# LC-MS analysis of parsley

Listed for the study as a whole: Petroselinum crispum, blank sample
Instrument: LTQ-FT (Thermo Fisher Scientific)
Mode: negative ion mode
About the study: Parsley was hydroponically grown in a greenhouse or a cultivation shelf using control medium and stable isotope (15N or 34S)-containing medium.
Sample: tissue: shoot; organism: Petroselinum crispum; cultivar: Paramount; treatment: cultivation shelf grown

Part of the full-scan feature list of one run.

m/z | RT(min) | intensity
748.237 | 12.56 | 3.3e4
331.088 | 12.59 | 3.6e4
580.113 | 12.63 | 3.2e4
265.992 | 12.63 | 2.7e4
652.134 | 12.63 | 2.3e4
477.061 | 12.67 | 5.0e4
521.172 | 12.67 | 4.0e4
449.151 | 12.67 | 3.2e4
605.157 | 12.70 | 6.9e4
339.074 | 12.70 | 3.3e4
578.013 | 12.70 | 2.2e4
475.045 | 12.73 | 6.2e4
309.063 | 12.73 | 3.0e4
575.997 | 12.73 | 2.2e4
346.099 | 12.77 | 5.4e4
519.157 | 12.77 | 4.8e4
225.062 | 12.77 | 3.8e4
447.136 | 12.77 | 2.8e4
716.210 | 12.80 | 1.1e5
650.119 | 12.80 | 6.8e4
606.008 | 12.80 | 5.1e4
439.076 | 12.80 | 4.9e4
608.109 | 12.80 | 4.0e4
578.098 | 12.80 | 3.9e4
718.226 | 12.80 | 3.5e4
943.256 | 12.80 | 2.8e4
859.280 | 12.80 | 2.2e4
781.203 | 12.83 | 1.2e5
609.189 | 12.83 | 7.3e4
579.178 | 12.83 | 7.1e4
439.086 | 12.83 | 5.5e4
404.094 | 12.83 | 4.2e4
1123.321 | 12.83 | 3.8e4
699.220 | 12.83 | 3.2e4
488.066 | 12.83 | 2.7e4
614.203 | 12.83 | 2.7e4
517.164 | 12.83 | 2.3e4
781.185 | 12.83 | 2.2e4
667.194 | 12.83 | 2.2e4
719.202 | 12.86 | 9.3e4
